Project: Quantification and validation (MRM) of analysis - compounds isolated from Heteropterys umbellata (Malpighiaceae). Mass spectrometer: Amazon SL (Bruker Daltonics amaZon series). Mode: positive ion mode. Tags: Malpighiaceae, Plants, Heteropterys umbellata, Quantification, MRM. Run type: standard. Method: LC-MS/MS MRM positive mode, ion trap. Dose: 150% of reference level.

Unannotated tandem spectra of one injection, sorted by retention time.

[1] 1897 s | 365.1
365.2; 100
363.0; 22

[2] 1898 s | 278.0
278.2; 100
276.1; 51

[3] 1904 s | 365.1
365.2; 100
362.9; 70
363.2; 26

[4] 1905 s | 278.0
278.2; 100
276.1; 54
278.0; 49

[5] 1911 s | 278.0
278.0; 100
276.0; 19
278.2; 16

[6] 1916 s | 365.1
365.2; 100
364.8; 10
363.1; 4

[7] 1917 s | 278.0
278.0; 100
278.2; 20
278.4; 13
276.1; 7

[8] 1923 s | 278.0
278.0; 100
278.3; 42
276.2; 41

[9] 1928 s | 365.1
365.3; 100
363.1; 12
365.0; 11

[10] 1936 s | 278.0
278.1; 100
276.2; 3

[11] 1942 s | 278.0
278.0; 100
276.4; 12
278.2; 5

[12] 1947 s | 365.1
365.2; 100

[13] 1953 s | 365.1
365.2; 100
363.1; 43

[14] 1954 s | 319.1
319.1; 100
317.2; 46

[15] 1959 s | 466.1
465.2; 100
466.1; 96
466.4; 9

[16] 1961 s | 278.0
278.1; 100
276.1; 87

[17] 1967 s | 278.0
278.0; 100
276.1; 34
278.2; 12

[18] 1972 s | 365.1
365.2; 100
364.9; 30
363.2; 24

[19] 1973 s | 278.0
278.0; 100
276.2; 13
278.2; 6

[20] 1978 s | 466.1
464.2; 100
465.8; 13

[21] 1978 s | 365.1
365.2; 100
363.2; 48
364.9; 28

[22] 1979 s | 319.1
319.1; 100
317.1; 24
319.4; 20

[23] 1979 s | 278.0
278.0; 100
276.2; 19
275.4; 12
278.2; 5

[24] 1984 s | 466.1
466.2; 100
464.2; 73
465.8; 10

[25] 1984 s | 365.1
363.2; 100
365.2; 69

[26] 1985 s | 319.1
319.0; 100
319.2; 29
317.1; 17
319.4; 13

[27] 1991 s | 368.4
368.4; 100
368.8; 23
307.0; 4
350.1; 4
349.1; 3
331.2; 3
265.1; 3
237.0; 2
123.3; 2
321.2; 2

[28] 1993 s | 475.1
253.0; 100
401.1; 74
211.0; 45
457.3; 44
271.1; 36
269.1; 33
267.1; 33
197.0; 32
285.0; 32
363.1; 27

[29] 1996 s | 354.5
331.2; 100
354.2; 14
331.6; 14
313.3; 13
332.1; 7
354.8; 4
295.1; 3
267.1; 3
332.5; 2
251.6; 2

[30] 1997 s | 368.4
368.4; 100
209.1; 4
279.1; 4
349.2; 3
309.0; 2
179.1; 2
223.2; 2
307.1; 2
197.1; 1
123.3; 1

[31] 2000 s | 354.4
331.3; 100
354.3; 15
331.7; 14
313.2; 10
295.2; 5
333.0; 4
335.2; 3
332.3; 3
123.3; 3
354.7; 2

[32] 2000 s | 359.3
359.3; 100
359.7; 16
331.3; 9
341.2; 3
271.0; 2
329.4; 2
311.1; 1
340.0; 1
272.1; 1
137.1; 1

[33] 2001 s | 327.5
327.2; 100
309.2; 89
197.0; 25
308.1; 24
253.1; 14
327.6; 13
238.1; 13
309.8; 12
285.1; 10
181.1; 9

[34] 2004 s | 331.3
331.3; 100
331.7; 11
295.1; 3

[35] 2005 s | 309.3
247.2; 100
273.0; 93
255.8; 88
262.9; 82
166.1; 78
281.3; 74
291.2; 69
183.1; 67
224.1; 57
265.2; 54

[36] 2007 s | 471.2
453.2; 100
209.0; 75
271.0; 73
397.1; 64
452.2; 56
255.1; 55
281.1; 55
251.1; 53
295.2; 51
179.1; 46

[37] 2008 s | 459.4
327.1; 100
441.2; 97
197.0; 91
385.1; 90
311.0; 88
237.0; 84
299.1; 81
269.0; 81
329.1; 73
255.0; 71

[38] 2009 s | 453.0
407.2; 100
232.8; 62
401.1; 59
392.8; 54
409.2; 47
378.9; 43
295.3; 41
203.1; 36
282.8; 23
162.2; 22
